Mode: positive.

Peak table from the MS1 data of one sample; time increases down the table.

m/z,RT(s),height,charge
399.314,998,1.7e1,-
547.509,998,1.5e1,-
627.550,998,1.2e1,-
111.523,998,8.1e0,-
188.959,998,6.1e0,-
650.657,998,2.8e1,-
525.530,998,1.6e1,-
579.560,998,1.6e1,-
578.565,999,3.1e1,-
686.647,999,1.6e1,-
700.649,999,1.3e1,-
558.503,999,9.0e0,-
564.550,999,3.8e1,-
538.543,999,2.6e1,-
706.702,999,1.2e1,-
526.542,999,1.2e1,-
554.572,1000,2.6e1,-
141.001,1000,9.1e0,-
783.587,1000,3.6e1,-
568.583,1000,2.9e1,-
610.638,1000,2.8e1,-
659.632,1000,1.6e1,-
250.174,1000,1.2e1,-
124.091,1000,1.0e1,-
580.584,1001,3.0e1,-
607.608,1001,2.6e1,-
597.616,1001,1.9e1,-
608.619,1001,3.5e1,-
655.597,1001,1.1e1,-
141.989,1001,7.1e0,-
662.667,1002,2.7e1,-
415.290,1002,2.1e1,-
631.595,1002,2.1e1,-
569.578,1002,1.5e1,-
649.666,1002,1.5e1,-
183.196,1002,5.1e0,-
678.707,1002,2.0e1,-
548.518,1002,1.9e1,-
601.563,1002,1.7e1,-
539.519,1002,1.6e1,-
645.598,1002,1.5e1,-
170.095,1002,1.2e1,-
624.647,1003,2.6e1,-
589.548,1003,1.9e1,-
645.620,1003,1.7e1,-
496.490,1003,1.3e1,-
582.612,1003,2.6e1,-
762.701,1003,5.1e0,-
105.957,1004,1.2e1,-
544.525,1004,6.1e0,-
536.535,1004,2.1e1,-
671.599,1004,1.3e1,-
596.605,1005,3.6e1,-
566.565,1005,3.3e1,-
575.533,1005,1.6e1,-
654.585,1005,1.4e1,-
129.989,1005,1.3e1,-
139.986,1005,1.0e1,-
726.668,1005,7.7e0,-
610.621,1005,3.2e1,-
616.588,1005,2.9e1,-
579.580,1005,2.6e1,-
149.930,1005,9.1e0,-
146.986,1006,3.6e1,-
443.347,1006,2.2e1,-
571.476,1006,1.6e1,-
592.582,1006,3.8e1,-
607.587,1006,2.9e1,-
688.670,1006,2.0e1,-
522.506,1006,1.5e1,-
250.184,1007,1.7e1,-
560.512,1007,1.7e1,-
697.635,1007,1.2e1,-
592.591,1007,3.7e1,-
618.601,1007,3.3e1,-
581.586,1007,2.3e1,-
610.205,1007,8.1e0,-
602.561,1008,2.5e1,-
520.486,1008,1.7e1,-
745.688,1008,1.1e1,-
645.610,1008,1.6e1,-
105.956,1008,1.2e1,-
301.160,1008,1.0e1,-
744.728,1008,8.1e0,-
664.666,1009,2.6e1,-
537.520,1009,1.9e1,-
279.160,1009,1.0e1,-
753.680,1009,7.0e0,-
578.565,1009,3.3e1,-
692.702,1009,2.5e1,-
615.570,1009,1.9e1,-
547.503,1009,1.4e1,-
149.934,1009,9.1e0,-
648.633,1010,2.6e1,-
111.023,1010,2.2e1,-
657.612,1010,1.8e1,-
443.359,1010,1.7e1,-
695.661,1010,1.4e1,-
550.540,1010,2.4e1,-
112.084,1010,1.2e1,-
170.099,1010,1.1e1,-
595.600,1011,2.4e1,-
536.529,1011,2.3e1,-
563.529,1011,2.1e1,-
674.675,1011,2.0e1,-
524.529,1011,2.0e1,-
675.663,1011,1.8e1,-
533.504,1011,1.3e1,-
660.640,1012,2.6e1,-
652.662,1012,2.6e1,-
103.959,1012,2.4e1,-
549.513,1012,2.4e1,-
217.112,1012,1.8e1,-
646.630,1012,3.1e1,-
616.579,1012,2.5e1,-
684.642,1012,1.8e1,-
528.568,1012,1.1e1,-
592.575,1013,3.9e1,-
620.609,1013,3.8e1,-
553.551,1013,2.1e1,-
359.243,1013,1.5e1,-
102.133,1013,3.9e1,-
566.573,1013,3.4e1,-
596.609,1013,3.3e1,-
581.582,1013,2.7e1,-
630.597,1013,2.7e1,-
617.581,1013,2.5e1,-
623.620,1013,2.4e1,-
619.601,1014,3.0e1,-
600.544,1014,2.1e1,-
487.374,1014,1.9e1,-
508.494,1014,1.5e1,-
719.711,1014,1.1e1,-
727.686,1014,1.0e1,-
147.931,1014,8.1e0,-
568.592,1015,2.5e1,-
102.090,1015,2.2e1,-
563.529,1015,2.1e1,-
518.473,1015,1.5e1,-
699.647,1015,1.3e1,-
279.166,1015,1.2e1,-
582.588,1015,3.9e1,-
592.592,1015,3.1e1,-
602.573,1015,2.8e1,-
670.619,1015,1.9e1,-
141.965,1015,8.6e0,-
662.670,1016,3.2e1,-
660.650,1016,3.0e1,-
536.524,1016,2.3e1,-
572.530,1016,1.9e1,-
112.018,1016,9.1e0,-
170.101,1016,8.7e0,-
315.179,1016,7.1e0,-
365.893,1016,7.1e0,-
662.649,1016,3.4e1,-
609.614,1016,2.7e1,-
588.555,1016,2.0e1,-
655.597,1016,1.6e1,-
571.493,1016,1.3e1,-
551.516,1017,1.8e1,-
184.991,1017,1.1e1,-
541.549,1017,9.8e0,-
606.593,1017,3.9e1,-
182.197,1017,3.0e1,-
511.507,1017,1.2e1,-
619.471,1017,1.1e1,-
444.338,1017,6.1e0,-
634.636,1018,2.9e1,-
602.561,1018,2.3e1,-
419.298,1018,5.1e0,-
561.516,1018,1.8e1,-
355.293,1018,1.8e1,-
799.680,1018,6.1e0,-
503.448,1018,5.1e0,-
226.961,1019,9.1e0,-
618.606,1019,2.6e1,-
562.527,1019,2.3e1,-
226.191,1020,3.8e1,-
697.663,1020,3.2e1,-
175.149,1020,2.5e1,-
698.656,1020,2.0e1,-
595.598,1020,2.0e1,-
211.179,1020,2.1e1,-
526.545,1020,2.0e1,-
265.974,1020,1.2e1,-
147.940,1020,1.2e1,-
527.440,1020,7.1e0,-
568.581,1021,2.9e1,-
648.652,1021,2.6e1,-
149.936,1021,1.1e1,-
149.022,1021,1.1e1,-
454.441,1021,9.9e0,-
649.643,1022,3.3e1,-
647.620,1022,2.7e1,-
540.549,1022,2.7e1,-
579.566,1022,1.9e1,-
508.499,1022,1.5e1,-
548.518,1022,2.7e1,-
630.607,1022,2.6e1,-
600.555,1022,2.1e1,-
